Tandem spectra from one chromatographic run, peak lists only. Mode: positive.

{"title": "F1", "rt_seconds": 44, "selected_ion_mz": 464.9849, "masses": [72.0806,124.9223,177.0609,193.0348], "heights": [7,32,21,100]}

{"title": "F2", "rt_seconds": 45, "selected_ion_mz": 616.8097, "masses": [122.9254,124.9235,177.0625,190.9140,192.9121,193.0366,209.0107,209.0520,242.9291,258.9024,260.9002,276.8744,329.0137,344.9882], "heights": [53,64,16,13,15,100,41,11,13,16,24,13,22,10]}

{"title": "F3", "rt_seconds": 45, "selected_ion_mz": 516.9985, "masses": [90.9764,108.9485,158.9638,176.9366,177.0610,226.9520,242.9257,244.9243,245.0487,313.0367], "heights": [7,10,4,9,100,5,5,19,9,18]}

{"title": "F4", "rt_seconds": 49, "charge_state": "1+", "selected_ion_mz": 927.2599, "masses": [97.0279,98.9837,99.0435,109.0279,127.0384,145.0489,163.0595,235.0917,261.0370,271.0812,289.0920,325.1126], "heights": [37,10,7,17,73,100,43,5,5,7,12,96]}

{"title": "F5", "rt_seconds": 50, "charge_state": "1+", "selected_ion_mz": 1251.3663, "masses": [127.0386,145.0491,163.0597,271.0805,289.0924,325.1128], "heights": [39,63,32,4,10,100]}

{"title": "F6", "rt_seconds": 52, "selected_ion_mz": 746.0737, "masses": [84.0462,102.0571,120.0681,126.0579,138.0578,139.0612,168.0693,186.0806,204.0916,205.0947,231.1035,249.1140,250.1172,550.1341], "heights": [14,15,59,16,69,15,15,37,63,20,25,100,38,52]}

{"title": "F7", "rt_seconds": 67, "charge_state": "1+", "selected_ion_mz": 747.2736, "masses": [247.1809,340.1627,409.1021,413.1329,427.1119,521.1669,539.1779,577.1596,595.1704,613.1792,637.2653,641.1755,655.2759,673.2830], "heights": [57,42,76,48,56,42,61,56,57,57,57,100,67,50]}

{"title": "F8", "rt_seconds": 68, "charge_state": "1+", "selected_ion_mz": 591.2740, "masses": [166.1341,167.1180,184.1447,271.1775,574.2494], "heights": [7,39,100,15,14]}

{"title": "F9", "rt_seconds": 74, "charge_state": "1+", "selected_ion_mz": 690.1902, "masses": [254.0231,266.0599,272.0336,297.0288,311.0821,339.0162,357.1101,366.0875,383.0916,384.0992,413.1018,414.1092,457.1264,616.1896], "heights": [25,12,9,12,21,7,16,21,19,8,13,100,24,11]}

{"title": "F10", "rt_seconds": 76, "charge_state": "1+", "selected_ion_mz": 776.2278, "masses": [247.1758,301.0954,311.0794,339.0151,340.1076,357.1094,369.0294,388.1309,427.1152,457.1275,568.1215,684.2068,758.2199,776.2302], "heights": [15,25,12,11,12,16,13,18,15,100,12,14,13,89]}

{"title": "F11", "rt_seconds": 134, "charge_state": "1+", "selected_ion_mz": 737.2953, "masses": [86.0610,154.0878,171.1156,172.0987,189.1264,329.1874,347.1959,446.7417,653.2691,677.9953,719.2758,733.4952], "heights": [20,8,13,15,100,12,10,5,5,5,6,5]}

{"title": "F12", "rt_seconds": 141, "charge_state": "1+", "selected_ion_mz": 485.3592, "masses": [102.0913,119.9789,184.1684,212.1620,302.1984,358.2816,405.9697,485.3604], "heights": [100,4,7,5,13,6,5,17]}

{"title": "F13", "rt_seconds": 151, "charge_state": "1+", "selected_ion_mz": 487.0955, "masses": [94.0307,96.0445,112.0220,136.0399,140.0173,142.0323,168.0122,169.0444,197.0390,198.0056,215.0502,243.0456,260.1767,391.1611], "heights": [5,6,16,6,100,7,24,18,18,7,38,79,5,6]}

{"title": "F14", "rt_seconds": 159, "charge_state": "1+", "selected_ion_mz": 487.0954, "masses": [96.0441,112.0212,140.0161,142.0318,168.0111,169.0428,197.0376,198.0043,215.0484,243.0434,384.0695], "heights": [8,19,100,7,28,19,18,8,41,82,5]}

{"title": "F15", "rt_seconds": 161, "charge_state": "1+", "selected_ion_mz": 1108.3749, "masses": [195.0085,240.0665,412.0862,457.1422], "heights": [100,47,14,25]}

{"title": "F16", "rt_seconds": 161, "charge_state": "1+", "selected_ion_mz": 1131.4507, "masses": [218.0845,263.1424,435.1608,480.2196], "heights": [100,40,7,28]}

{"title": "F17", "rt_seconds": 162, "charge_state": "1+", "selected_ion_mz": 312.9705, "masses": [72.9370,90.9475,91.0540,118.9423,151.9916,163.9916,168.9953,179.9867,182.0021,192.0113,195.9814,210.0220,213.9921,289.9537], "heights": [24,53,100,31,22,81,78,13,56,29,71,14,30,27]}

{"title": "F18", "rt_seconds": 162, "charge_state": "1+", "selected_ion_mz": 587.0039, "masses": [90.0458,91.0536,154.0079,262.9646,318.0000,333.9958,352.0060,397.9602,414.9847,415.9682,433.9784], "heights": [6,5,12,4,5,5,5,10,10,100,44]}

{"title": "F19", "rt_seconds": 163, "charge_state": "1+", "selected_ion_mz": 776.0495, "masses": [162.1980,348.2440,414.9857,415.9707,433.9806,569.9796,587.9853,645.3163], "heights": [7,8,33,100,46,32,18,8]}

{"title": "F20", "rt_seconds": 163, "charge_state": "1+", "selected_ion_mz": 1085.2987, "masses": [201.1430,216.7808,216.9910,217.0129,389.0122,434.0698], "heights": [6,5,100,8,26,38]}

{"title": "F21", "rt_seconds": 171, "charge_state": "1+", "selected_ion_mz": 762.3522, "masses": [167.0826,185.0937,187.1452,241.0841,254.1153,328.1165,393.1470,411.1572,468.1760,476.1819,494.1929,512.2042,530.2095,625.2894], "heights": [21,19,13,13,18,19,17,16,18,12,100,60,8,30]}

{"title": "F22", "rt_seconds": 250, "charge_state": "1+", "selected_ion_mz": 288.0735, "masses": [85.0282,140.8626,204.0522,216.1176,288.0739], "heights": [12,5,100,5,24]}

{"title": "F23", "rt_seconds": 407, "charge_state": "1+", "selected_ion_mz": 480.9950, "masses": [72.0805,266.0414,268.0395,480.9943], "heights": [21,100,95,37]}

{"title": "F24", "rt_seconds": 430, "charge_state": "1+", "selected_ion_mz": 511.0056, "masses": [100.9584,182.9445,184.9422,281.0298,281.0591,282.0367,283.0279,284.0357,511.0080], "heights": [7,24,18,94,8,17,100,21,32]}

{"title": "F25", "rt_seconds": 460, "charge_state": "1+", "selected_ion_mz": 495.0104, "masses": [72.0811,266.0439,268.0420,495.0155], "heights": [32,100,96,42]}

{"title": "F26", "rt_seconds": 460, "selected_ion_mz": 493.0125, "masses": [72.0807,266.0421,493.0140], "heights": [16,100,28]}

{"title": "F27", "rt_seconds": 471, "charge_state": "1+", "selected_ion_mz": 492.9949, "masses": [122.0926,148.0836,266.0416,321.0229,323.0213,380.0531,382.0518,460.9714,461.9762,477.9695,492.9944], "heights": [3,3,10,12,9,7,6,3,22,17,100]}

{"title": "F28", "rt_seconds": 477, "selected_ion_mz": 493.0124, "masses": [72.0804,266.0411,493.0120], "heights": [18,100,30]}

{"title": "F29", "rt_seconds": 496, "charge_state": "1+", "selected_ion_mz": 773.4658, "masses": [298.8798,403.1738,529.7543,773.4664], "heights": [7,9,10,100]}

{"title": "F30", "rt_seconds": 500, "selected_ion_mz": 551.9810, "masses": [81.0696,95.0854,109.1011,148.0891,158.2081,191.1606,258.9987,401.3938,551.9821], "heights": [10,11,11,5,7,6,6,7,100]}

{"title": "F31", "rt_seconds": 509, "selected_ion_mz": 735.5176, "masses": [83.0863,93.0397,95.0868,109.1027,180.7892,325.2784,397.9875,563.5146], "heights": [7,5,14,14,4,9,5,100]}

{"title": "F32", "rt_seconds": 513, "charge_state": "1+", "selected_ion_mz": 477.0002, "masses": [147.0042,260.0676,283.8673,305.0288,307.0265,364.0564,366.0550,444.9736,445.9816,446.9859,461.9763,476.9991], "heights": [1,1,1,18,18,6,6,5,26,4,18,100]}

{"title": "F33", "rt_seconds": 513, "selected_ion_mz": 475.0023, "masses": [90.0606,201.0411,303.0388,305.0297,364.0583,443.9852,459.9803,475.0032], "heights": [3,3,3,36,11,29,20,100]}

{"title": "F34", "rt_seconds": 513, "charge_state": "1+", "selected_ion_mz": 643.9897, "masses": [89.0598,133.0858,159.9547,270.7936,363.2095,370.9456,643.9926], "heights": [14,7,6,5,7,5,100]}

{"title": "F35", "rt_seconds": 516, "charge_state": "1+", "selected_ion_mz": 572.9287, "masses": [88.0212,89.0590,90.0170,316.9302,318.9277], "heights": [87,8,5,24,100]}

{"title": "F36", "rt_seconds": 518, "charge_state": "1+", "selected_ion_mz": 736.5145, "masses": [83.0863,95.0869,109.1023,121.1023,160.0685,251.2414,563.5149,564.5187], "heights": [8,17,10,5,4,5,100,46]}

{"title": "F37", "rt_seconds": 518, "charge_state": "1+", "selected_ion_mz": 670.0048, "masses": [412.7117,598.9912,630.9822,642.0087,670.0045], "heights": [3,65,15,20,100]}

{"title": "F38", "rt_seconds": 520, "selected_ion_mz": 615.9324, "masses": [89.0601,133.0867,152.8763,211.9787,234.0385,306.1726,383.7464,409.3462,543.8784,545.8785,571.8757], "heights": [25,20,4,4,5,5,5,5,100,17,10]}

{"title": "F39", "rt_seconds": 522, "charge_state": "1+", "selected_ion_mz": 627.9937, "masses": [76.0315,89.0603,106.9719,133.0874,217.1178,293.0206,323.9519,385.6965,415.2533,628.0012], "heights": [5,18,5,14,5,5,5,6,6,100]}

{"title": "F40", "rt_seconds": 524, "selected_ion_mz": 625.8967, "masses": [160.1069,182.9430,243.7674,307.0002,394.0307,441.9474,474.9580,625.8976], "heights": [3,3,3,17,3,7,6,100]}

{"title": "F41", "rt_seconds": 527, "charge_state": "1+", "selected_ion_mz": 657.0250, "masses": [117.9726,208.8828,223.1964,246.1541,391.9356,598.9924,624.9952,657.0222], "heights": [2,2,2,3,2,16,35,100]}

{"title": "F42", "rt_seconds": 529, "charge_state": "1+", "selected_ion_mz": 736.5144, "masses": [83.0866,95.0868,109.1026,121.1021,135.1185,563.5146,564.5184,600.9989], "heights": [10,18,8,5,4,100,39,8]}

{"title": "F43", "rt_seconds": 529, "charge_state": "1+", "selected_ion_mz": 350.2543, "masses": [87.0625,91.0210,105.0731,107.0524,109.0317,115.0939,133.1046,135.0840,143.0890,144.1201,156.1203,171.1204,182.8073,218.1586], "heights": [15,18,43,11,16,82,97,21,61,6,10,100,5,5]}

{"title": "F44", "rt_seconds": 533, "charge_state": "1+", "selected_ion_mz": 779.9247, "masses": [117.1502,184.9387,198.9736,199.0161,202.8252,582.8768,622.2548,664.8803,679.9001,705.9020,706.9088,733.9142,779.9277], "heights": [2,2,6,2,2,7,3,25,9,7,8,37,100]}

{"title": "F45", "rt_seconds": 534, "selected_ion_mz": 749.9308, "masses": [89.0600,98.8775,104.0545,121.0040,133.0867,147.1433,160.8083,341.6684,373.1118,438.0092,457.0728,600.9939,689.9252], "heights": [70,35,29,36,95,45,44,68,73,52,58,100,74]}

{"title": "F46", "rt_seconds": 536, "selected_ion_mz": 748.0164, "masses": [89.0608,133.0872,151.8985,210.0477,597.9441,599.0023,630.9949], "heights": [32,20,11,9,9,100,15]}

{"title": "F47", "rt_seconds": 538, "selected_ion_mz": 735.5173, "masses": [83.0867,95.0867,97.1025,109.1024,123.1183,135.1186,313.2805,325.2803,563.5146], "heights": [9,15,7,6,4,5,7,8,100]}

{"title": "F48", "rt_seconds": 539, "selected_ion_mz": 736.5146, "masses": [83.0866,95.0870,97.1019,109.1029,121.1029,135.1181,233.2283,251.2403,313.2785,563.5146,564.5188], "heights": [10,19,5,8,5,6,4,4,4,100,47]}

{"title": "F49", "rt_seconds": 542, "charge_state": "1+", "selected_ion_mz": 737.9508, "masses": [93.8956,259.8351,281.1591,535.9821,537.9739,563.5125,564.5167,565.5203,691.9195,737.9606], "heights": [1,2,2,5,2,4,15,6,10,100]}

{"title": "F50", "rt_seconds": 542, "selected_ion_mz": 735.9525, "masses": [83.0873,95.0876,97.1031,109.1032,121.1030,135.1190,251.2414,325.2826,563.5181,564.5206,689.9257], "heights": [9,14,7,7,4,5,4,7,100,12,11]}

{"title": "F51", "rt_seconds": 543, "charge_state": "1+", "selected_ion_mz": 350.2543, "masses": [87.0623,91.0207,105.0729,107.0520,109.0315,115.0937,117.0727,121.0680,133.1043,135.0835,143.0887,156.1204,171.1202,218.1577], "heights": [24,16,51,7,17,86,9,5,99,26,72,7,100,5]}

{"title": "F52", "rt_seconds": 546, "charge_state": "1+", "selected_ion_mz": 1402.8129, "masses": [675.9108,676.9144,677.9092,678.9122,679.9069,680.9097,681.9060], "heights": [12,4,100,12,98,4,12]}

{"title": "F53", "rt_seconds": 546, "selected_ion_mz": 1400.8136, "masses": [675.9105,676.9139,677.9087,678.9116,679.9068], "heights": [34,4,100,4,33]}

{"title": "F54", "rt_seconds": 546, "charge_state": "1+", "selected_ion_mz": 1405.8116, "masses": [678.9121,679.9071,680.9100,681.9062,682.9084,683.9106], "heights": [6,96,99,100,91,5]}

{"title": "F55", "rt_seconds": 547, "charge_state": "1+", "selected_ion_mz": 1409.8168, "masses": [186.0012,204.0705,230.9194,401.1673,680.9122,681.9085,682.9108,683.9160,684.9167,1092.0952,1400.2246], "heights": [4,4,5,5,22,98,100,17,6,6,6]}

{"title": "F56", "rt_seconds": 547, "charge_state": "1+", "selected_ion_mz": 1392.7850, "masses": [675.9116,677.9094,678.9139,679.9070,681.9066], "heights": [18,100,11,86,9]}

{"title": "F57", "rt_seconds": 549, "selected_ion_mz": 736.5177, "masses": [83.0872,95.0875,97.1024,109.1036,123.1184,233.2304,563.5182,564.4103,564.5214], "heights": [9,18,4,8,6,4,100,5,59]}

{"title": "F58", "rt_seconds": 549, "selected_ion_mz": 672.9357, "masses": [89.0594,133.0856,182.9437,184.9417,303.0486,305.0468,459.2779,473.9742,475.9720,487.9910,489.9897,672.9296], "heights": [17,10,53,100,45,99,5,28,13,11,4,34]}

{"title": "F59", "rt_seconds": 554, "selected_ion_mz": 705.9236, "masses": [89.0604,133.0877,527.9822,564.5179,689.7992,705.9330], "heights": [12,8,6,26,6,100]}

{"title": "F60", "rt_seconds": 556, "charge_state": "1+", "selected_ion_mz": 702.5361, "masses": [81.0713,83.0871,89.0616,95.0873,97.1026,109.1027,121.1029,133.0888,135.1192,149.1213,232.2463,306.9128,325.2785,563.5178], "heights": [8,5,28,12,7,5,6,17,7,4,4,6,7,100]}

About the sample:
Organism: Burkholderia
Acquired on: Orbitrap ID-X
Study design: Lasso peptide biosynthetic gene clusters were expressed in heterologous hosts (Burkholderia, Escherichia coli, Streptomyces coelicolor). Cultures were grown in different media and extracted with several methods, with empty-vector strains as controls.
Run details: extract: methanol pellet extraction; method: Orbitrap ID-X LC-MS/MS
Project: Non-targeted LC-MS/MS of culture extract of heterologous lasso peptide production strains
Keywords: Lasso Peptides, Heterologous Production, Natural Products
